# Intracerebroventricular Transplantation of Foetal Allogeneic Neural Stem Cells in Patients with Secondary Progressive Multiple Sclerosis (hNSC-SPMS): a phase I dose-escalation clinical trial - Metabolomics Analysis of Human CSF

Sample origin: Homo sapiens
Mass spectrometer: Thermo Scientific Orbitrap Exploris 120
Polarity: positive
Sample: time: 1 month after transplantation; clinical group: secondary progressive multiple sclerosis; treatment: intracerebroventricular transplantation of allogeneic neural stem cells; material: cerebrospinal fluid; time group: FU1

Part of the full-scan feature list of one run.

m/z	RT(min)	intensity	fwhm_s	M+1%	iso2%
103.5517	0.61	6.6e5	1	-	-
103.0544	0.61	4.0e5	2	-	-
97.0534	0.61	3.6e5	2	-	-
103.5482	0.61	3.0e5	2	-	-
317.0725	0.61	3.0e5	3	52	-
103.5426	0.61	2.4e5	2	-	-
286.9585	0.61	2.4e5	3	-	-
423.9551	0.61	2.3e5	2	-	-
92.5404	0.61	2.2e5	2	-	-
233.6178	0.61	2.2e5	2	-	-
98.0346	0.61	2.1e5	2	-	-
219.9844	0.61	2.0e5	2	-	-
87.0807	0.61	2.0e5	2	-	-
242.6232	0.61	1.9e5	2	36	-
86.9927	0.61	1.7e5	1	-	-
103.5607	0.61	1.7e5	2	-	-
182.9624	0.61	1.7e5	2	-	-
318.0713	0.61	1.7e5	2	-	-
242.9949	0.61	1.5e5	2	-	-
270.0310	0.61	1.4e5	2	-	-
337.9696	0.61	1.2e5	2	-	-
402.9364	0.61	1.2e5	2	-	-
471.2076	0.61	1.1e5	2	-	-
95.5425	0.61	1.0e5	2	-	-
97.5339	0.61	1.0e5	2	-	-
283.0262	0.61	1.0e5	2	-	-
239.0164	0.61	9.7e4	2	-	-
284.5806	0.61	9.7e4	2	-	-
161.0295	0.61	9.2e4	2	-	-
401.9405	0.61	8.3e4	2	-	-
78.0370	0.61	8.1e4	2	-	-
192.0618	0.61	7.1e4	2	-	-
104.0534	0.61	7.1e4	2	-	-
188.0516	0.61	7.0e4	1	-	-
124.0412	0.62	5.5e5	2	-	-
95.5457	0.62	3.6e5	2	-	-
114.9717	0.62	1.8e5	2	-	-
154.0362	0.62	1.7e5	1	-	-
144.0656	0.62	1.6e5	2	-	-
280.5631	0.62	1.6e5	2	-	-
128.5197	0.62	1.6e5	2	-	-
108.0734	0.62	1.5e5	1	-	-
286.0258	0.62	1.4e5	2	-	-
116.5865	0.62	1.4e5	1	-	-
260.0103	0.62	1.4e5	2	-	-
142.0517	0.62	1.3e5	2	-	-
117.0548	0.62	1.2e5	2	-	-
218.6583	0.62	1.2e5	2	-	-
227.9445	0.62	1.1e5	3	-	-
270.9462	0.62	5.7e4	2	-	-
130.0864	0.62	4.7e5	1	-	-
133.0973	0.62	2.8e5	1	-	-
84.0809	0.62	1.6e5	2	-	-
325.0887	0.62	1.6e5	1	-	-
80.0346	0.62	1.6e5	2	-	-
140.5260	0.62	1.6e5	2	-	-
288.9560	0.62	1.4e5	2	-	-
116.0707	0.62	1.2e5	1	-	-
174.0248	0.62	1.0e5	2	-	-
311.9717	0.62	9.5e4	2	-	-
355.9799	0.62	8.6e4	2	-	-
102.1280	0.62	8.1e4	2	-	-
99.0442	0.62	7.1e4	2	-	-
268.9605	0.63	8.3e5	1	28	33
140.0683	0.63	7.3e5	2	-	-
291.9765	0.63	4.9e5	1	-	-
250.9499	0.63	3.8e5	1	-	-
358.9297	0.63	1.8e5	2	-	-
156.0421	0.63	1.3e5	2	-	-
522.9000	0.63	7.7e5	1	31	29
590.8873	0.63	6.9e5	2	34	30
177.9961	0.63	2.5e5	2	-	-
334.9151	0.63	2.2e5	1	-	-
266.9275	0.63	1.6e5	1	-	-
426.9173	0.63	1.6e5	1	-	-
772.3547	0.63	1.5e5	1	-	-
796.8485	0.63	1.3e5	1	-	-
290.9425	0.63	1.1e5	1	-	-
746.8556	0.63	9.1e4	1	-	-
782.8502	0.64	5.9e5	2	41	-
714.8630	0.64	5.7e5	1	31	-
205.9578	0.64	4.9e5	2	-	-
850.8379	0.64	4.0e5	2	65	-
930.8242	0.64	3.9e5	2	28	-
817.3453	0.64	2.6e5	2	-	-
749.3578	0.64	2.4e5	2	-	-
402.9026	0.64	2.1e5	1	-	-
298.1875	0.64	2.0e5	2	-	-
646.8752	0.64	1.9e5	2	55	-
858.8267	0.64	1.9e5	1	-	-
681.3700	0.64	1.8e5	1	-	-
715.3640	0.64	1.7e5	1	101	-
470.8900	0.64	1.7e5	1	-	-
674.8519	0.64	1.6e5	1	-	-
738.3611	0.64	1.5e5	2	79	-
606.8649	0.64	1.5e5	1	-	-
727.3626	0.64	1.4e5	1	-	-
926.8137	0.64	1.2e5	2	-	-
810.8270	0.64	1.2e5	2	-	-
319.2245	0.64	1.1e5	2	-	-
193.1311	0.64	1.1e5	2	-	-
649.1249	0.64	1.1e5	1	-	-
742.8382	0.64	1.1e5	1	-	-
305.0571	0.64	1.1e5	1	-	-
654.8650	0.64	1.0e5	1	-	-
952.8194	0.64	7.6e5	2	32	18
220.9346	0.64	7.1e5	2	-	-
492.8843	0.64	5.5e5	2	-	-
658.3742	0.64	4.7e5	2	26	-
896.3298	0.64	4.4e5	1	71	-
918.8254	0.64	3.9e5	1	40	-
707.1693	0.64	2.9e5	4	56	-
783.3515	0.64	2.6e5	2	94	-
722.8512	0.64	2.3e5	1	-	-
688.8578	0.64	2.2e5	1	-	-
885.3332	0.64	1.9e5	2	-	-
919.3273	0.64	1.7e5	1	91	-
666.9893	0.64	1.7e5	1	-	-
575.1055	0.64	1.6e5	3	-	-
892.8191	0.64	1.3e5	1	-	-
325.2350	0.64	1.0e5	2	-	-
623.8792	0.65	7.3e5	1	38	-
733.8482	0.65	6.9e5	1	-	-
794.3490	0.65	6.8e5	1	102	-
862.3365	0.65	4.8e5	1	123	-
760.8551	0.65	4.3e5	2	-	-
696.8465	0.65	4.2e5	2	-	-
631.8675	0.65	3.1e5	1	-	-
395.0391	0.65	2.9e5	2	-	-
734.3496	0.65	2.3e5	1	-	-
259.0641	0.65	2.3e5	2	-	-
589.8855	0.65	2.3e5	1	-	-
718.9197	0.65	2.2e5	1	-	-
463.0267	0.65	2.2e5	2	-	-
152.9472	0.65	1.9e5	2	-	-
870.3237	0.65	1.8e5	1	83	-
146.1652	0.65	1.8e5	3	-	-
806.3485	0.65	1.7e5	2	-	-
824.8325	0.65	1.6e5	2	-	-
968.7950	0.65	1.5e5	1	-	-
847.8277	0.65	1.4e5	1	-	-
761.3563	0.65	1.1e5	2	-	-
209.0784	0.65	1.1e5	4	-	-
501.0868	0.65	1.0e5	1	-	-
878.8130	0.65	9.2e4	1	-	-
582.8629	0.65	8.6e5	1	-	-
650.8505	0.65	7.9e5	1	-	-
929.8227	0.65	7.8e5	1	-	-
191.0767	0.65	7.4e5	2	-	-
718.8380	0.65	7.1e5	1	-	-
963.8166	0.65	6.8e5	1	33	-
356.9099	0.65	6.6e5	2	-	-
835.8294	0.65	6.3e5	1	-	-
786.8253	0.65	6.1e5	1	-	-
828.3428	0.65	5.2e5	1	83	-
327.0517	0.65	4.9e5	2	-	-
185.0420	0.65	4.3e5	4	-	-
628.8592	0.65	4.2e5	2	-	-
293.2087	0.65	4.2e5	3	-	-
560.8716	0.65	4.1e5	2	-	-
779.3397	0.65	3.8e5	1	78	-
169.0948	0.65	3.7e5	2	-	-
964.3182	0.65	3.5e5	1	65	-
903.8167	0.65	3.3e5	1	-	-
106.9507	0.65	3.2e5	2	-	-
244.9237	0.65	3.0e5	1	-	-
937.8100	0.65	3.0e5	1	-	-
381.2976	0.65	2.8e5	3	-	-
900.8085	0.65	2.3e5	1	-	-
836.3300	0.65	2.1e5	1	-	-
178.0587	0.65	2.1e5	2	-	-
161.1284	0.65	1.9e5	3	-	-
802.3379	0.65	1.8e5	1	-	-
467.1022	0.65	1.8e5	3	-	-
874.3369	0.65	1.7e5	2	-	-
636.1484	0.65	1.5e5	4	-	-
383.2042	0.65	1.5e5	2	-	-
931.3259	0.65	1.4e5	1	77	-
684.9261	0.65	1.4e5	1	-	-
840.3419	0.65	1.3e5	2	-	-
693.3688	0.65	1.3e5	1	-	-
775.8284	0.65	1.2e5	1	-	-
310.9129	0.66	8.1e5	2	-	-
135.0030	0.66	6.3e5	3	-	-
424.8971	0.66	6.1e5	2	-	-
270.9777	0.66	5.9e5	2	-	-
174.9380	0.66	4.9e5	2	-	-
365.1935	0.66	3.9e5	4	-	-
411.0938	0.66	3.9e5	4	38	17
321.2402	0.66	2.3e5	3	-	-
200.0407	0.66	2.0e5	2	-	-
291.1930	0.66	1.8e5	3	-	-
166.0475	0.66	1.6e5	4	-	-
337.0750	0.66	1.5e5	4	-	-
562.1292	0.66	1.2e5	4	-	-
633.1506	0.66	8.5e5	4	51	-
287.0703	0.66	2.1e5	1	-	-
150.9323	0.67	5.7e5	1	-	-
561.1280	0.67	4.4e5	4	-	-
441.1887	0.67	3.4e5	3	-	-
